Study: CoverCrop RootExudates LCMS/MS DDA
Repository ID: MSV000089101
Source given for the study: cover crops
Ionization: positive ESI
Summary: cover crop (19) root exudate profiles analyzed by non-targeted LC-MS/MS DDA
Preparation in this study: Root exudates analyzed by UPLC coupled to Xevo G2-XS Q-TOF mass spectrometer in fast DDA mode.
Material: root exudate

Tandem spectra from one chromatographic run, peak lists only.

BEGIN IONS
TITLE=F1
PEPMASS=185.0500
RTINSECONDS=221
68.059 7
77.038 11
79.040 7
79.057 7
82.070 7
83.058 6
84.963 37
88.939 6
94.039 7
97.030 28
100.972 9
107.049 35
107.057 21
108.048 8
108.061 15
109.029 12
110.039 50
116.046 7
124.043 10
124.053 61
125.061 100
125.074 17
130.047 7
135.050 10
137.029 12
139.074 51
140.083 7
141.055 30
142.051 7
156.084 6
158.096 7
167.058 6
167.069 8
170.053 16
170.060 9
171.058 11
END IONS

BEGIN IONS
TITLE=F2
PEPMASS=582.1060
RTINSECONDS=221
167.034 7
185.012 9
185.038 36
185.046 100
185.088 7
186.050 8
197.022 6
229.287 6
276.032 53
294.364 6
312.091 10
329.083 89
329.104 9
330.089 16
345.077 54
350.303 6
355.718 7
360.785 6
373.098 9
373.120 8
386.423 8
408.185 6
440.694 7
455.123 6
465.192 5
477.262 7
490.191 6
504.139 9
505.246 6
517.183 6
522.102 17
526.213 9
529.151 6
536.041 6
566.657 9
574.086 8
END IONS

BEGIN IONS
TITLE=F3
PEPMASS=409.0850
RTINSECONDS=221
97.028 17
131.088 37
141.033 21
159.124 23
163.000 20
165.067 23
171.057 18
172.079 19
177.038 17
188.039 17
193.077 17
197.064 17
198.031 19
200.080 17
207.092 50
222.082 27
233.071 30
233.083 100
247.084 21
248.171 21
249.091 25
252.139 19
256.083 17
257.023 20
257.072 58
261.035 17
275.092 46
276.114 27
285.073 17
293.080 18
311.178 26
317.167 26
331.139 17
356.115 18
364.238 17
369.155 26
END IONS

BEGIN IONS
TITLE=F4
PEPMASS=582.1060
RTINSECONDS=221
147.054 7
153.021 7
183.027 15
185.047 100
195.043 9
225.078 8
229.119 15
258.040 8
267.095 7
271.076 7
276.027 11
305.988 8
325.147 7
329.082 42
329.097 13
330.084 14
345.084 89
347.091 10
356.660 13
373.108 8
383.068 7
391.772 14
415.020 8
439.086 12
442.155 13
461.204 7
484.381 14
492.223 9
494.082 12
517.143 10
529.083 9
538.256 11
541.176 22
552.325 9
553.341 9
565.232 11
END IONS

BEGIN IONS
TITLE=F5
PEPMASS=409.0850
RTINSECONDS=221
83.086 17
85.034 25
96.036 18
120.042 15
145.104 21
151.072 14
163.000 15
165.018 17
169.145 22
180.986 31
182.079 15
185.030 20
187.145 16
197.046 30
199.979 19
201.083 36
219.136 16
227.056 15
233.076 27
233.088 51
241.989 25
251.097 19
251.147 41
255.051 22
274.172 19
277.156 17
283.090 16
307.129 27
308.128 100
320.149 16
323.090 34
327.150 17
335.058 16
363.195 21
377.753 31
396.168 29
END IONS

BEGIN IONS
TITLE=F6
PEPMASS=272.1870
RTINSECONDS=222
72.080 6
79.050 4
84.077 4
91.053 6
93.072 4
98.093 3
98.100 5
107.052 4
117.071 4
130.082 3
135.118 6
138.129 5
143.005 4
149.083 4
152.122 6
161.140 8
163.077 4
167.012 5
167.076 4
175.016 4
190.046 8
194.162 4
195.070 4
201.087 4
205.052 9
214.086 4
217.081 6
230.137 8
231.127 5
236.204 6
254.052 4
254.214 100
255.211 11
255.225 3
259.124 4
267.994 5
END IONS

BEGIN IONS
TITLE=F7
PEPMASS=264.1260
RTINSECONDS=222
91.055 5
107.087 3
132.045 100
133.033 13
133.045 10
137.061 6
164.072 12
END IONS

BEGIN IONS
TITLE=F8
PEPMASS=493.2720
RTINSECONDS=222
85.049 37
115.047 48
127.041 45
181.109 34
185.975 47
208.151 76
209.092 42
226.132 47
238.069 58
245.050 42
266.178 34
269.120 39
281.163 66
287.067 44
292.996 42
308.100 37
322.033 40
332.044 48
353.290 48
367.067 42
376.105 39
379.257 76
379.272 73
380.283 55
391.018 50
393.256 52
394.182 92
397.175 76
400.779 42
422.175 35
433.136 39
447.099 73
448.078 100
476.311 47
479.094 37
485.714 40
END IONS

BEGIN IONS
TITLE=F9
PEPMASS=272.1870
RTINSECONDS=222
91.057 11
93.073 10
97.067 10
98.060 7
112.042 7
115.057 10
120.084 12
128.031 7
133.984 6
143.954 9
148.088 6
151.037 11
153.883 8
161.062 7
170.105 6
181.080 9
190.950 9
191.113 9
201.093 6
203.000 6
203.094 6
210.134 6
212.136 5
212.196 6
226.187 7
227.140 6
229.175 6
230.141 17
230.151 8
238.142 6
254.203 14
254.217 100
255.207 12
255.215 11
259.118 6
265.135 7
END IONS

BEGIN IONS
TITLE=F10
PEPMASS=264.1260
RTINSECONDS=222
83.083 3
83.087 7
91.053 5
104.054 3
119.086 7
131.090 5
132.044 100
133.027 15
133.037 4
133.051 8
134.041 3
136.931 4
136.940 4
137.062 9
164.072 14
164.081 3
165.059 4
END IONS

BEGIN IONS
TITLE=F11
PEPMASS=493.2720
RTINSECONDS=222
112.842 24
130.053 24
157.082 36
171.076 43
177.060 26
203.057 34
203.128 100
206.042 27
209.082 26
231.089 26
237.140 33
246.043 46
249.072 38
280.115 35
281.074 46
289.144 34
292.095 41
297.120 32
307.096 28
310.111 49
312.206 31
332.181 27
333.050 26
377.046 28
379.262 36
379.276 54
382.071 30
387.112 47
394.223 27
402.209 28
406.123 35
438.079 40
444.202 33
450.255 46
477.174 33
477.219 36
END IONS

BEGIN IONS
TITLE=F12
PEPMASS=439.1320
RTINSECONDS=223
99.064 47
101.063 31
114.091 25
124.117 31
134.097 24
138.021 28
139.026 27
139.106 41
170.045 24
191.067 22
192.037 26
205.163 51
213.118 24
222.020 27
226.972 22
243.091 27
262.069 28
270.159 43
276.009 24
277.065 26
278.157 35
296.167 38
307.124 100
308.034 45
310.220 50
311.088 25
312.021 42
337.168 34
338.185 44
353.767 29
359.135 24
378.194 84
380.201 37
382.156 28
420.095 24
422.165 28
END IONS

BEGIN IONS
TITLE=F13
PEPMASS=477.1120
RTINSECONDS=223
114.094 46
121.066 49
128.111 33
134.039 31
135.080 33
139.922 42
145.100 31
151.077 32
202.100 31
207.079 35
220.075 46
222.118 40
240.145 82
246.060 100
247.051 67
248.106 51
249.132 62
250.083 56
253.109 37
273.315 89
281.239 39
287.047 72
293.112 37
297.035 32
301.078 33
347.080 32
379.142 36
388.957 33
407.065 58
419.232 76
436.053 37
448.247 42
450.227 83
450.240 45
459.197 51
459.258 69
END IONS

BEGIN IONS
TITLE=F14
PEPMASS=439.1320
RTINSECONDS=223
80.055 25
97.980 13
122.029 16
123.116 13
158.078 12
162.117 22
165.122 14
173.031 13
182.111 16
189.052 13
189.128 17
218.053 25
246.154 18
268.044 13
268.109 14
278.163 16
284.092 13
293.043 13
296.156 23
307.117 31
309.992 13
318.077 26
322.088 17
326.111 15
338.166 18
338.184 17
341.270 16
347.048 13
355.299 13
367.074 13
378.206 26
380.189 100
397.076 13
398.083 14
399.098 17
422.190 20
END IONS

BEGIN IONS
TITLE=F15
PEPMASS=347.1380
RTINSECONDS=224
91.052 17
121.038 22
125.027 16
125.055 13
125.064 16
146.085 12
153.060 16
161.034 21
167.066 24
167.074 26
172.079 22
173.081 29
187.056 35
191.074 16
193.128 18
205.068 15
209.079 51
219.990 17
229.166 18
232.076 12
245.047 23
247.185 11
248.179 13
252.076 15
266.066 12
288.252 13
303.144 61
304.185 23
304.202 17
307.121 19
307.149 12
318.240 100
318.257 19
329.197 17
330.104 11
330.252 12
END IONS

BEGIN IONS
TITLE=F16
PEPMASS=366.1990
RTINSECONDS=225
105.071 4
119.047 4
121.031 10
121.100 12
123.114 3
137.064 7
179.071 6
213.152 3
217.165 5
255.173 3
257.153 5
268.139 3
269.109 4
275.162 74
276.167 17
277.189 3
279.917 4
301.081 3
301.180 7
302.230 3
306.170 3
319.185 43
319.202 44
320.180 4
320.195 15
335.072 11
335.187 5
337.203 100
338.204 19
339.061 4
348.191 4
366.202 4
END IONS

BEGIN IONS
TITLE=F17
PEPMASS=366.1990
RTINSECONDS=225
105.082 3
117.073 5
121.029 13
121.102 4
125.098 3
135.082 6
176.045 3
179.079 4
183.076 4
197.111 4
202.090 4
216.140 4
231.096 3
231.205 5
257.154 8
263.124 4
265.041 6
266.201 6
271.123 4
274.198 4
275.167 86
276.169 20
277.191 5
301.175 6
309.206 4
319.181 15
319.194 44
320.197 8
321.129 4
330.163 4
337.204 100
337.218 20
338.190 7
338.208 15
339.051 4
349.190 5
END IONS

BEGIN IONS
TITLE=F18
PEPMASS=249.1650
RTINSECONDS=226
69.043 55
69.049 100
77.038 12
79.056 9
81.068 9
81.072 23
83.084 8
97.074 12
107.047 9
107.086 15
115.050 15
121.015 9
123.048 8
123.053 19
134.043 11
144.092 11
147.087 21
149.073 9
150.105 12
151.074 13
151.091 13
151.124 71
152.123 16
152.132 12
161.024 20
161.084 13
167.116 100
168.112 17
177.038 9
177.049 9
186.104 9
194.045 9
201.128 18
202.108 9
207.081 8
221.102 9
END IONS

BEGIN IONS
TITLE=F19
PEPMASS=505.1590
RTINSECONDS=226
70.073 6
133.057 16
137.061 17
140.070 11
140.079 7
143.128 7
161.059 17
162.067 9
175.035 9
177.051 7
201.056 100
208.089 10
219.067 11
223.050 7
223.065 9
255.060 6
260.089 5
261.165 7
279.164 6
284.091 5
294.100 11
297.114 11
307.096 13
325.108 32
325.224 6
338.118 7
340.117 5
343.115 6
355.118 7
390.222 9
395.032 5
430.651 7
447.139 10
447.157 6
461.257 10
462.170 9
END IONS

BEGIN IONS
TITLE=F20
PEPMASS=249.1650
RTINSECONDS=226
69.044 87
69.050 19
70.068 7
81.072 15
91.056 13
103.058 6
109.062 11
115.056 7
120.957 6
121.070 10
132.092 7
135.040 7
135.050 6
136.039 9
136.048 13
138.973 16
140.125 21
141.013 8
144.057 7
146.043 6
147.007 7
148.049 7
150.020 9
151.123 100
156.018 8
161.063 13
162.046 7
167.113 26
167.121 84
168.126 10
182.091 7
193.049 15
211.127 7
213.126 7
218.111 6
221.086 6
END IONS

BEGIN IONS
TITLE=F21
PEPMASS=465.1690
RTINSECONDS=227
112.076 3
130.058 5
131.069 5
135.085 4
140.081 3
162.025 4
165.073 4
224.104 5
226.118 12
236.094 4
273.117 4
278.150 4
287.136 4
300.048 4
308.198 7
321.134 4
335.997 5
350.181 5
358.210 4
363.140 4
363.153 7
363.169 6
366.240 4
379.112 4
381.006 6
407.186 100
407.215 5
408.178 5
408.201 18
411.278 3
415.153 4
419.191 4
422.244 6
429.169 4
429.214 4
448.257 4
END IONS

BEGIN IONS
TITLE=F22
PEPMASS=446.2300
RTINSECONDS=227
87.049 32
89.058 97
89.066 38
89.070 30
103.037 100
103.044 82
104.047 29
121.092 26
127.045 17
131.076 34
132.075 15
133.080 25
133.085 74
167.083 16
184.774 16
193.079 18
203.074 14
209.072 21
209.086 15
215.147 21
226.194 16
244.178 15
285.142 25
308.198 18
317.031 18
327.131 21
340.962 15
346.086 19
346.159 28
404.124 26
428.227 23
428.242 22
429.085 16
429.249 28
430.164 39
432.094 29
END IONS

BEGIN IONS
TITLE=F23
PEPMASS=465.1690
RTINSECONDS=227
113.116 4
128.070 4
155.988 4
163.095 3
170.154 3
187.180 5
190.084 3
211.093 3
250.076 3
280.100 4
304.051 3
341.154 3
349.091 5
349.182 4
349.194 6
363.162 9
366.251 5
407.191 100
408.192 13
447.195 3
END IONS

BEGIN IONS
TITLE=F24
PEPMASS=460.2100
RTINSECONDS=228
86.099 12
103.040 100
103.079 8
104.044 18
119.077 8
125.078 8
127.039 13
131.076 8
147.063 7
157.108 7
191.100 7
201.056 12
207.127 22
208.122 7
219.063 8
223.059 8
230.110 9
244.107 10
278.143 13
299.092 9
307.100 19
312.072 11
328.215 7
338.907 7
341.104 17
375.083 7
398.221 15
399.151 37
402.789 24
416.236 8
422.296 8
425.229 11
432.242 15
442.122 8
443.284 10
453.307 16
END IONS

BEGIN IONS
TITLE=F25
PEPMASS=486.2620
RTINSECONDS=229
114.090 12
114.096 10
116.076 16
139.031 9
143.057 10
151.048 15
160.090 15
160.100 39
167.042 9
176.125 10
194.111 12
196.135 13
204.124 100
207.067 10
220.160 40
223.063 44
248.146 43
248.160 56
264.186 9
264.196 14
275.159 9
282.102 8
292.176 88
303.148 8
315.138 9
326.042 9
336.197 38
336.211 26
349.192 10
351.135 11
356.155 9
380.216 12
380.231 55
381.227 9
429.175 39
458.295 35
END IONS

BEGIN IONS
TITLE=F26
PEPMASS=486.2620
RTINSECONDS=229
89.059 8
132.107 15
139.037 8
160.096 36
160.108 8
167.039 10
167.137 8
204.123 70
204.135 20
220.157 11
220.166 7
223.054 14
223.070 10
244.132 17
248.154 100
249.152 13
264.185 8
268.100 8
283.077 7
292.177 47
292.190 33
293.179 17
293.191 9
316.161 9
336.199 46
336.219 16
340.084 7
363.172 9
380.221 17
381.238 13
396.258 10
412.136 7
424.261 12
458.293 30
458.313 13
468.276 14
END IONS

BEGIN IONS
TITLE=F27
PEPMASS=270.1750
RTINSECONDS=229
83.088 10
85.084 14
95.083 9
100.033 5
109.987 7
112.113 100
114.058 7
114.092 6
119.061 11
119.089 7
123.081 21
126.088 8
133.105 7
137.062 5
139.994 8
141.086 5
145.099 6
146.101 8
149.122 11
158.063 7
165.048 7
167.153 7
168.056 6
182.063 10
183.082 7
185.080 15
189.064 9
192.960 6
194.167 7
196.164 6
214.087 9
222.066 8
236.148 6
252.192 6
253.089 10
253.196 6
END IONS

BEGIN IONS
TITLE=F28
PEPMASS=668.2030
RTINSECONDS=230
91.062 61
178.139 37
182.117 29
225.060 46
257.047 49
293.108 30
303.073 41
307.108 35
312.094 29
342.831 100
377.253 40
380.210 70
385.126 69
430.096 39
441.119 33
450.205 31
451.169 33
477.174 83
483.154 34
486.579 40
498.069 33
498.255 29
519.168 67
551.554 55
563.722 40
571.604 46
597.356 34
600.190 35
608.186 29
621.155 64
625.196 69
627.308 52
638.303 30
641.239 29
646.234 43
652.260 41
END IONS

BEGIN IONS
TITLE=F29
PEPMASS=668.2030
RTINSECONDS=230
166.078 58
179.128 67
251.084 62
252.042 32
283.078 33
323.074 46
324.079 36
336.118 36
340.044 33
385.143 49
385.293 37
409.197 32
409.220 31
411.156 35
411.206 73
414.104 38
415.169 100
452.288 54
488.140 62
493.101 35
519.171 62
520.176 44
527.809 36
532.183 32
534.042 53
546.184 33
565.183 33
569.484 37
610.232 76
616.238 53
632.371 44
633.413 36
647.848 56
650.833 42
651.156 33
651.187 50
END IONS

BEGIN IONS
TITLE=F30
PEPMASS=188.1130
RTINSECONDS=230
77.038 7
82.069 8
92.043 6
98.990 10
101.934 6
104.054 13
105.065 8
109.081 8
110.100 11
115.055 15
119.088 15
127.049 7
128.061 7
128.068 16
129.069 10
131.069 6
132.064 21
144.054 6
144.087 31
146.055 6
146.098 38
147.101 15
147.110 14
147.117 7
157.090 6
158.070 7
158.106 9
159.103 6
160.108 100
160.116 90
161.072 11
172.112 16
174.090 10
184.117 9
186.124 8
END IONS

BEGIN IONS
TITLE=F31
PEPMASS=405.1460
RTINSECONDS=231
80.053 56
88.040 27
121.095 29
123.042 25
151.043 47
155.130 34
173.097 33
187.074 26
201.115 28
215.073 27
223.788 39
228.076 63
243.052 43
249.118 39
265.050 29
275.103 100
275.114 58
284.142 42
289.095 28
293.084 27
299.168 49
302.089 27
304.083 29
309.037 30
313.093 72
316.108 28
318.971 26
325.071 30
330.174 26
333.125 33
343.107 42
343.169 27
346.063 26
359.138 27
361.123 27
370.212 44
END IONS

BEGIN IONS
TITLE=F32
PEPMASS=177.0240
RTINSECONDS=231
55.930 5
71.996 7
77.039 13
80.052 7
81.033 5
89.039 100
90.040 5
91.021 5
91.053 10
94.038 11
94.945 5
95.054 5
97.064 5
104.063 14
105.075 9
106.041 13
106.051 5
108.042 5
108.083 6
117.024 9
117.034 30
117.042 18
120.051 6
121.023 9
134.063 8
134.095 8
135.044 5
145.029 5
149.022 5
149.063 12
150.029 17
150.039 8
161.115 6
162.034 8
163.028 6
163.039 7
END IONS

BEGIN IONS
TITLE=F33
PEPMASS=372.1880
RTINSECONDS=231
82.065 45
83.088 30
91.056 50
120.084 69
128.051 68
139.086 49
142.088 32
147.079 38
160.100 86
181.056 37
194.056 30
195.071 44
201.132 35
203.079 48
205.068 30
213.048 29
218.119 30
219.091 32
220.098 59
225.131 37
230.072 30
236.035 40
247.755 37
266.080 30
268.099 32
273.066 38
280.151 30
284.032 33
294.034 33
309.063 37
329.197 37
344.169 30
345.102 35
354.089 33
354.133 30
354.145 100
END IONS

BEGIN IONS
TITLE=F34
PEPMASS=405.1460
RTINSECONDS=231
121.099 22
124.083 30
125.064 49
126.053 27
135.079 24
137.064 23
147.056 23
149.033 48
151.100 33
162.073 24
178.056 42
191.065 27
192.073 54
215.076 21
239.920 21
252.156 21
257.107 34
261.089 26
271.098 23
271.766 32
275.110 55
275.127 100
278.156 28
289.077 23
301.081 31
302.140 22
307.057 24
310.081 26
315.139 26
348.169 37
357.143 52
357.159 28
377.186 67
387.046 22
388.199 25
388.278 27
END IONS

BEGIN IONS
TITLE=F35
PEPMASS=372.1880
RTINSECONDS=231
89.060 58
112.082 100
119.086 64
122.062 97
143.123 78
151.046 38
153.052 38
153.096 50
177.968 39
189.053 38
196.103 38
198.134 42
208.098 86
218.068 47
221.126 44
223.083 47
225.106 62
227.090 38
233.051 36
237.116 59
254.055 64
260.986 44
264.970 41
266.997 48
269.160 36
275.073 47
279.071 38
281.063 41
292.096 44
295.070 59
315.111 41
326.170 70
330.142 62
337.191 41
345.186 39
355.073 52
END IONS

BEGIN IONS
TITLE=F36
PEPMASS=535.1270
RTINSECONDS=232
70.022 9
115.043 9
119.048 14
147.044 10
213.035 10
213.063 11
221.054 17
222.077 14
223.062 100
233.083 14
271.061 12
295.057 16
307.050 14
307.075 11
323.052 41
325.069 19
337.064 12
343.074 11
349.075 10
372.168 15
379.070 11
379.082 9
380.094 9
391.084 23
398.106 12
409.083 15
410.098 12
427.115 31
433.095 65
463.107 11
464.109 26
481.112 10
483.262 9
497.224 9
499.135 18
518.307 10
END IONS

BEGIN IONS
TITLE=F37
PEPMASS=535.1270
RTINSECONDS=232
145.036 4
147.048 4
179.068 6
179.080 3
201.063 4
223.061 100
224.062 12
231.070 4
241.092 4
310.181 10
323.062 8
325.071 5
353.103 10
379.079 6
379.097 3
380.078 3
391.080 5
391.096 3
397.098 9
409.094 5
427.112 4
437.140 3
451.109 4
469.122 6
470.120 3
481.114 6
481.286 3
482.117 5
499.125 7
END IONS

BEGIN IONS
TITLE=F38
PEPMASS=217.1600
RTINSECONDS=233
59.049 11
79.057 16
84.090 7
91.060 10
97.099 20
97.108 9
98.061 100
98.125 5
98.977 7
103.054 5
109.101 9
112.077 12
116.000 35
117.069 5
125.094 16
128.069 6
128.148 21
132.083 6
137.110 6
144.057 9
145.083 6
148.087 5
150.027 6
154.126 6
156.092 5
156.137 13
159.095 5
182.154 17
182.162 6
185.014 12
189.069 8
190.061 6
192.044 11
200.157 17
200.168 32
202.078 6
END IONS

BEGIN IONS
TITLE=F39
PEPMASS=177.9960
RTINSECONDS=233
66.044 12
67.057 9
68.012 7
69.004 5
81.037 14
81.040 5
82.043 6
89.038 4
91.060 9
92.061 4
93.037 4
94.040 33
94.051 5
95.045 5
95.086 7
105.029 6
109.023 4
109.027 7
109.972 6
117.032 8
117.067 4
121.025 11
121.031 4
122.032 20
122.038 10
122.048 6
132.023 10
132.038 4
135.038 4
136.080 6
148.087 7
150.031 100
150.046 13
151.033 10
152.063 15
161.019 9
END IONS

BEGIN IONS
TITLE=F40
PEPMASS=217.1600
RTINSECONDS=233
70.064 10
79.054 10
81.071 11
97.102 8
97.107 11
98.057 47
98.064 37
100.934 8
107.090 7
112.075 25
112.082 12
115.999 22
125.005 12
125.093 12
126.092 16
128.150 9
129.067 13
134.083 8
135.929 7
136.064 12
138.135 7
144.040 7
144.079 9
156.140 28
157.072 30
157.142 13
158.061 8
159.060 10
160.060 8
174.058 13
176.045 16
182.157 64
187.034 8
189.017 9
200.067 8
200.168 100
END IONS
